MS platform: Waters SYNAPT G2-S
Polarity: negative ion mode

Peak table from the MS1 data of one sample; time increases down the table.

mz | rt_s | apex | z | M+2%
117.019 | 65 | 5.5e3 | - | -
236.969 | 65 | 4.0e3 | - | -
191.001 | 65 | 3.6e3 | - | -
232.884 | 65 | 3.1e3 | - | -
188.002 | 66 | 2.5e4 | - | -
161.045 | 66 | 1.2e4 | - | -
203.002 | 66 | 7.5e3 | - | -
151.026 | 66 | 6.7e3 | 1 | -
179.002 | 66 | 6.6e3 | - | -
178.965 | 66 | 6.2e3 | - | -
245.030 | 66 | 3.6e3 | - | -
731.241 | 66 | 3.4e3 | 1 | -
151.006 | 66 | 3.1e3 | - | -
151.039 | 67 | 1.2e4 | - | -
169.014 | 67 | 4.8e3 | - | -
167.037 | 67 | 4.1e3 | - | -
243.000 | 67 | 4.0e3 | - | -
293.034 | 67 | 3.8e3 | - | -
168.981 | 68 | 4.5e3 | - | -
293.035 | 68 | 3.7e3 | - | -
297.969 | 69 | 1.1e4 | - | -
264.001 | 69 | 8.8e3 | 1 | -
379.026 | 69 | 8.0e3 | - | -
201.010 | 69 | 5.4e3 | - | -
395.000 | 69 | 4.5e3 | - | -
313.942 | 69 | 4.3e3 | - | -
217.976 | 69 | 3.4e3 | - | -
421.004 | 70 | 8.0e3 | 1 | 14
223.028 | 70 | 3.1e3 | - | -
310.970 | 71 | 1.1e4 | 1 | -
442.986 | 71 | 6.0e3 | 1 | 12
130.998 | 71 | 4.8e3 | - | -
241.977 | 71 | 4.4e3 | - | -
154.998 | 71 | 4.2e3 | - | -
458.959 | 71 | 3.4e3 | - | -
210.044 | 72 | 9.7e3 | 1 | -
348.927 | 72 | 6.0e3 | 1 | 13
332.952 | 72 | 4.9e3 | - | -
481.072 | 72 | 3.3e3 | 1 | -
427.012 | 72 | 3.2e3 | - | -
188.002 | 73 | 2.6e4 | 1 | 5
115.003 | 73 | 7.3e3 | - | -
254.034 | 73 | 6.1e3 | - | -
165.022 | 73 | 5.6e3 | - | -
218.997 | 73 | 4.5e3 | - | -
226.003 | 73 | 4.4e3 | - | -
359.099 | 74 | 2.5e4 | 1 | 3
431.057 | 74 | 7.9e3 | 1 | -
355.070 | 74 | 7.6e3 | 1 | -
253.131 | 74 | 4.7e3 | - | -
453.037 | 74 | 4.2e3 | - | -
201.088 | 74 | 3.5e3 | - | -
371.044 | 74 | 3.2e3 | - | -
161.045 | 75 | 1.8e4 | 1 | -
151.040 | 75 | 1.1e4 | 1 | -
179.001 | 75 | 8.9e3 | - | -
133.050 | 75 | 5.5e3 | - | -
241.003 | 75 | 5.3e3 | - | -
206.997 | 75 | 3.3e3 | - | -
243.062 | 76 | 6.6e3 | 1 | -
232.988 | 76 | 5.6e3 | - | -
274.987 | 76 | 3.9e3 | - | -
280.996 | 76 | 3.8e3 | - | -
204.981 | 77 | 8.2e3 | - | -
310.097 | 77 | 6.1e3 | 1 | -
622.178 | 77 | 5.9e3 | 1 | -
233.013 | 77 | 5.0e3 | - | -
191.001 | 77 | 3.9e3 | - | -
282.006 | 78 | 8.4e3 | 1 | -
467.093 | 78 | 8.1e3 | 1 | 12
379.974 | 78 | 7.6e3 | 1 | 9
255.015 | 78 | 6.6e3 | - | -
261.052 | 78 | 5.9e3 | 1 | -
297.979 | 78 | 4.6e3 | - | -
395.948 | 78 | 4.0e3 | - | -
167.021 | 78 | 3.7e3 | - | -
188.056 | 79 | 1.4e4 | 1 | -
470.096 | 79 | 1.4e4 | 1 | 7
259.046 | 79 | 1.2e4 | 1 | -
128.035 | 79 | 3.5e3 | - | -
363.088 | 79 | 3.4e3 | - | -
157.014 | 80 | 1.4e4 | - | -
248.057 | 80 | 1.3e4 | 1 | -
324.074 | 80 | 1.2e4 | - | -
351.121 | 80 | 7.7e3 | 1 | -
231.992 | 80 | 7.0e3 | - | -
342.120 | 80 | 5.2e3 | 1 | -
249.054 | 80 | 5.0e3 | - | -
170.046 | 80 | 4.4e3 | - | -
359.074 | 80 | 4.4e3 | - | -
178.037 | 80 | 3.3e3 | - | -
225.007 | 80 | 3.3e3 | - | -
139.039 | 81 | 1.5e4 | 1 | -
237.008 | 81 | 9.3e3 | - | -
238.039 | 81 | 6.2e3 | - | -
285.062 | 81 | 3.2e3 | - | -
267.066 | 81 | 3.2e3 | - | -
227.020 | 83 | 1.3e4 | 1 | -
444.121 | 83 | 7.0e3 | - | -
172.061 | 83 | 5.7e3 | - | -
222.992 | 83 | 3.1e3 | - | -
250.039 | 84 | 2.0e4 | 1 | 5
218.997 | 84 | 1.4e4 | - | -
367.094 | 84 | 8.8e3 | 1 | -
205.035 | 84 | 7.5e3 | - | -
389.080 | 84 | 6.3e3 | - | -
357.087 | 84 | 5.6e3 | 1 | -
212.006 | 84 | 4.2e3 | - | -
519.102 | 84 | 3.2e3 | 1 | -
250.058 | 85 | 2.1e4 | 1 | -
187.024 | 85 | 1.0e4 | - | -
125.024 | 85 | 9.0e3 | - | -
203.973 | 85 | 6.2e3 | - | -
204.981 | 86 | 1.6e4 | 1 | -
258.992 | 86 | 1.6e4 | 1 | 5
246.099 | 86 | 7.1e3 | 1 | -
134.047 | 86 | 3.9e3 | - | -
263.077 | 87 | 3.3e3 | - | -
317.052 | 88 | 2.2e4 | 1 | 7
160.007 | 88 | 8.1e3 | - | -
275.071 | 88 | 6.8e3 | 1 | -
253.047 | 88 | 6.1e3 | 1 | -
245.115 | 88 | 3.7e3 | - | -
309.077 | 89 | 2.8e4 | 1 | 6
344.041 | 89 | 8.9e3 | 1 | -
359.099 | 89 | 7.1e3 | 1 | -
147.029 | 89 | 6.6e3 | - | -
323.020 | 89 | 6.2e3 | - | -
139.006 | 90 | 8.2e3 | - | -
424.051 | 90 | 4.1e3 | - | -
324.087 | 90 | 3.5e3 | - | -
215.104 | 90 | 3.2e3 | - | -
142.050 | 91 | 2.1e4 | 1 | -
382.975 | 91 | 1.4e4 | - | -
549.039 | 91 | 7.1e3 | - | -
150.032 | 91 | 5.8e3 | - | -
165.055 | 91 | 5.6e3 | - | -
335.147 | 92 | 7.7e3 | - | -
259.093 | 92 | 5.5e3 | - | -
205.018 | 92 | 5.3e3 | - | -
176.986 | 93 | 1.7e4 | 1 | 4
231.992 | 93 | 6.2e3 | - | -
481.109 | 93 | 5.8e3 | 1 | -
195.033 | 93 | 5.2e3 | - | -
298.070 | 93 | 4.4e3 | - | -
275.024 | 94 | 2.5e4 | 1 | 5
174.077 | 94 | 2.2e4 | 1 | -
188.986 | 94 | 1.5e4 | 1 | -
238.987 | 94 | 4.4e3 | - | -
385.076 | 94 | 4.1e3 | - | -
323.098 | 94 | 3.2e3 | - | -
354.097 | 95 | 1.6e4 | 1 | -
165.022 | 95 | 1.1e4 | - | -
188.002 | 95 | 9.1e3 | - | -
260.024 | 95 | 8.4e3 | 1 | -
324.074 | 97 | 3.1e4 | 1 | -
200.002 | 97 | 2.0e4 | 1 | -
206.997 | 97 | 1.7e4 | 1 | 5
399.947 | 97 | 1.1e4 | 1 | 14
243.099 | 97 | 7.0e3 | 1 | -
373.115 | 97 | 5.3e3 | 1 | -
582.983 | 97 | 3.8e3 | - | -
444.024 | 97 | 3.4e3 | - | -
440.085 | 98 | 5.5e3 | - | -
184.061 | 98 | 3.4e3 | - | -
204.034 | 99 | 2.2e4 | - | -
232.029 | 99 | 3.6e3 | - | -
222.008 | 100 | 2.9e4 | - | -
218.997 | 100 | 2.2e4 | 1 | 4
261.044 | 100 | 9.9e3 | - | -
144.066 | 100 | 5.4e3 | - | -
203.973 | 100 | 3.4e3 | - | -
280.942 | 101 | 1.4e4 | - | -
344.973 | 101 | 1.1e4 | - | -
301.105 | 101 | 8.9e3 | 1 | -
497.147 | 101 | 4.9e3 | - | -
227.068 | 101 | 3.6e3 | - | -
428.982 | 101 | 3.6e3 | - | -
257.079 | 101 | 3.2e3 | - | -
323.092 | 101 | 3.2e3 | - | -
622.193 | 102 | 1.6e4 | 1 | 7
431.126 | 102 | 9.1e3 | - | -
228.019 | 102 | 7.6e3 | - | -
226.988 | 102 | 3.9e3 | - | -
720.160 | 102 | 3.5e3 | 1 | -
461.137 | 103 | 7.9e3 | - | -
374.984 | 103 | 6.1e3 | - | -
269.126 | 103 | 6.0e3 | - | -
364.950 | 103 | 5.2e3 | - | -
732.226 | 103 | 3.3e3 | 1 | -
202.072 | 104 | 3.0e4 | 1 | -
308.987 | 104 | 2.6e4 | 1 | 9
404.995 | 104 | 6.8e3 | - | -
320.936 | 104 | 5.9e3 | - | -
232.083 | 104 | 4.8e3 | - | -
205.035 | 104 | 3.7e3 | - | -
161.045 | 104 | 3.2e3 | - | -
160.062 | 104 | 3.2e3 | - | -
224.058 | 104 | 3.1e3 | - | -
310.953 | 105 | 1.6e4 | 1 | -
259.131 | 105 | 4.9e3 | 1 | -
597.128 | 105 | 4.4e3 | - | -
317.052 | 105 | 3.7e3 | - | -
216.034 | 105 | 3.3e3 | - | -
303.030 | 105 | 3.3e3 | - | -
220.976 | 106 | 5.8e3 | - | -
250.059 | 106 | 5.1e3 | - | -
512.071 | 106 | 4.0e3 | 1 | -
503.085 | 107 | 6.4e3 | 1 | -
122.061 | 107 | 5.0e3 | - | -
165.055 | 107 | 4.5e3 | - | -
210.077 | 107 | 3.7e3 | - | -
609.085 | 107 | 3.4e3 | - | -
218.013 | 109 | 1.6e4 | 1 | -
196.011 | 109 | 1.5e4 | - | -
215.104 | 109 | 7.9e3 | 1 | -
279.958 | 109 | 4.5e3 | - | -
219.051 | 110 | 2.1e4 | 1 | -
254.982 | 110 | 1.5e4 | 1 | 6
281.974 | 110 | 4.9e3 | - | -
162.023 | 110 | 4.3e3 | - | -
290.089 | 110 | 3.1e3 | - | -
241.036 | 111 | 1.5e4 | - | -
204.981 | 111 | 1.5e4 | 1 | 7
277.039 | 111 | 1.2e4 | 1 | -
267.074 | 111 | 1.2e4 | - | -
187.018 | 111 | 1.2e4 | 1 | -
248.030 | 111 | 5.6e3 | - | -
197.046 | 111 | 4.6e3 | - | -
282.957 | 111 | 3.3e3 | - | -
125.024 | 111 | 3.1e3 | - | -
236.024 | 112 | 8.3e3 | 1 | -
315.040 | 112 | 4.9e3 | - | -
234.992 | 112 | 4.0e3 | - | -
186.077 | 113 | 1.8e4 | 1 | -
227.998 | 113 | 1.1e4 | - | -
192.963 | 113 | 4.7e3 | - | -
196.995 | 113 | 3.6e3 | - | -
391.034 | 114 | 6.8e3 | 1 | -
402.907 | 114 | 4.2e3 | - | -
114.092 | 114 | 3.3e3 | - | -
478.792 | 114 | 3.1e3 | - | -
544.112 | 115 | 1.7e4 | 1 | -
142.087 | 115 | 6.1e3 | - | -
358.843 | 115 | 4.8e3 | - | -
398.022 | 115 | 4.5e3 | - | -
249.008 | 115 | 4.3e3 | - | -
306.028 | 115 | 4.2e3 | - | -
576.760 | 115 | 3.4e3 | - | -
247.029 | 116 | 1.1e4 | - | -
203.973 | 116 | 1.1e4 | - | -
232.029 | 116 | 7.3e3 | - | -
456.811 | 116 | 6.8e3 | - | -
243.051 | 116 | 5.2e3 | - | -
418.066 | 116 | 4.0e3 | 1 | -
157.077 | 116 | 3.5e3 | - | -
289.056 | 116 | 3.2e3 | - | -
472.783 | 116 | 3.1e3 | - | -
160.007 | 117 | 2.2e4 | - | -
219.993 | 117 | 1.2e4 | 1 | -
267.016 | 117 | 6.3e3 | - | -
336.860 | 117 | 4.4e3 | - | -
197.012 | 117 | 4.0e3 | - | -
324.074 | 117 | 3.1e3 | - | -
263.024 | 118 | 2.1e4 | 1 | -
307.991 | 118 | 9.7e3 | - | -
246.008 | 118 | 9.3e3 | - | -
259.029 | 118 | 7.3e3 | - | -
230.115 | 118 | 6.3e3 | 1 | -
188.986 | 119 | 1.6e4 | - | -
380.995 | 119 | 9.2e3 | - | -
313.999 | 119 | 5.3e3 | - | -
654.092 | 119 | 5.0e3 | - | -
245.013 | 119 | 4.4e3 | - | -
222.992 | 119 | 4.4e3 | - | -
196.939 | 119 | 3.6e3 | - | -
309.011 | 119 | 3.4e3 | - | -
543.146 | 119 | 3.1e3 | - | -
138.056 | 120 | 3.0e4 | 1 | -
446.057 | 120 | 1.9e4 | 1 | 14
252.055 | 120 | 1.8e4 | - | -
205.018 | 120 | 1.1e4 | - | -
311.984 | 120 | 1.0e4 | - | -
250.039 | 120 | 7.3e3 | - | -
541.131 | 120 | 4.0e3 | - | -
197.046 | 120 | 3.7e3 | - | -
331.049 | 120 | 3.4e3 | - | -
324.969 | 120 | 3.1e3 | - | -
510.088 | 121 | 2.0e4 | 1 | 17
195.033 | 121 | 1.7e4 | 1 | 6
376.016 | 121 | 8.0e3 | - | -
300.022 | 121 | 6.6e3 | - | -
474.034 | 121 | 4.3e3 | - | -
161.009 | 122 | 6.8e3 | - | -
464.924 | 122 | 6.2e3 | 1 | -
608.090 | 122 | 4.4e3 | 1 | 25
584.874 | 122 | 4.1e3 | - | -
446.077 | 122 | 3.2e3 | - | -
253.040 | 124 | 8.5e3 | - | -
344.041 | 125 | 1.5e4 | 1 | -
246.992 | 125 | 8.4e3 | - | -
221.013 | 125 | 6.4e3 | - | -
208.989 | 125 | 4.5e3 | - | -
357.043 | 125 | 4.2e3 | - | -
556.950 | 125 | 4.0e3 | - | -
464.957 | 125 | 3.3e3 | - | -
391.083 | 125 | 3.1e3 | - | -
237.092 | 126 | 2.4e4 | 1 | 5
378.942 | 126 | 1.9e4 | 1 | 12
540.976 | 126 | 1.4e4 | 1 | 13
135.045 | 126 | 1.3e4 | 1 | -
400.925 | 126 | 9.7e3 | - | -
179.035 | 126 | 8.1e3 | 1 | -
296.949 | 126 | 5.9e3 | - | -
562.958 | 126 | 5.0e3 | 1 | 16
558.986 | 126 | 4.0e3 | - | -
394.915 | 126 | 3.8e3 | 1 | 19
682.908 | 126 | 3.7e3 | 1 | 23
387.095 | 126 | 3.3e3 | - | -
197.808 | 126 | 3.1e3 | - | -
216.088 | 127 | 1.1e4 | 1 | -
303.121 | 127 | 6.6e3 | 1 | -
262.988 | 127 | 5.0e3 | - | -
498.892 | 127 | 4.5e3 | - | -
584.907 | 127 | 3.2e3 | 1 | 23
465.121 | 127 | 3.1e3 | 1 | -
270.012 | 128 | 8.7e3 | 1 | 14
520.875 | 128 | 6.8e3 | 1 | -
211.038 | 128 | 3.1e3 | - | -
381.015 | 130 | 9.1e3 | - | -
495.038 | 130 | 8.4e3 | 1 | -
520.843 | 130 | 3.8e3 | - | -
373.116 | 131 | 3.1e4 | 1 | 4
231.081 | 131 | 2.6e4 | 1 | -
191.046 | 131 | 1.7e4 | 1 | -
217.026 | 131 | 7.2e3 | 1 | -
493.066 | 131 | 4.9e3 | 1 | -
400.892 | 131 | 4.9e3 | 1 | 16
190.018 | 131 | 3.7e3 | - | -
351.032 | 132 | 7.1e3 | 1 | 10
218.013 | 133 | 1.1e4 | 1 | 5
510.089 | 134 | 1.6e4 | 1 | 15
512.029 | 134 | 5.4e3 | - | -
426.015 | 134 | 3.4e3 | - | -
277.039 | 135 | 2.2e4 | 1 | -
447.997 | 135 | 2.0e4 | 1 | -
567.948 | 135 | 6.9e3 | 1 | 11
687.899 | 135 | 3.6e3 | - | -
446.057 | 136 | 1.7e4 | 1 | 12
234.990 | 138 | 4.3e3 | - | -
216.910 | 139 | 3.1e4 | - | -
153.019 | 139 | 1.3e4 | 1 | -
233.103 | 139 | 9.8e3 | 1 | -
296.082 | 139 | 5.2e3 | 1 | -
576.761 | 139 | 4.0e3 | - | -
244.083 | 140 | 2.1e4 | 1 | -
147.066 | 140 | 4.4e3 | - | -
387.095 | 140 | 4.3e3 | 1 | -
213.040 | 141 | 8.7e3 | - | -
142.051 | 141 | 3.9e3 | - | -
472.784 | 141 | 3.4e3 | - | -
364.033 | 141 | 3.3e3 | 1 | -
339.071 | 141 | 3.2e3 | - | -
300.987 | 142 | 8.3e3 | 1 | -
262.001 | 142 | 5.8e3 | - | -
188.002 | 142 | 5.7e3 | - | -
218.906 | 142 | 3.2e3 | - | -
194.979 | 144 | 1.8e4 | 1 | 9
305.046 | 144 | 4.9e3 | 1 | -
642.135 | 144 | 3.3e3 | 1 | -
428.046 | 145 | 2.0e4 | 1 | 11
213.036 | 145 | 7.5e3 | - | -
456.811 | 145 | 7.1e3 | - | -
139.040 | 146 | 7.0e3 | 1 | -
299.042 | 146 | 4.0e3 | - | -
280.995 | 147 | 4.3e3 | - | -
252.055 | 148 | 6.0e3 | 1 | -
478.793 | 148 | 5.1e3 | - | -
144.066 | 148 | 4.9e3 | - | -
188.986 | 148 | 3.6e3 | - | -
257.016 | 149 | 5.5e3 | - | -
367.048 | 149 | 5.2e3 | 1 | -
137.035 | 149 | 3.4e3 | - | -
308.043 | 150 | 1.7e4 | 1 | 4
170.082 | 150 | 8.2e3 | 1 | -
146.082 | 150 | 5.2e3 | - | -
305.055 | 150 | 4.8e3 | - | -
427.996 | 150 | 3.2e3 | - | -
152.035 | 150 | 3.1e3 | - | -
196.025 | 151 | 8.3e3 | 1 | -
388.001 | 151 | 4.0e3 | - | -
232.029 | 151 | 3.2e3 | - | -
336.861 | 152 | 5.0e3 | - | -
614.718 | 152 | 3.1e3 | - | -
358.843 | 153 | 7.7e3 | - | -
235.970 | 153 | 5.8e3 | 1 | 9
374.816 | 153 | 3.1e3 | - | -
218.013 | 155 | 2.1e4 | 1 | 7
263.024 | 155 | 1.7e4 | 1 | -
598.744 | 155 | 3.4e3 | - | -
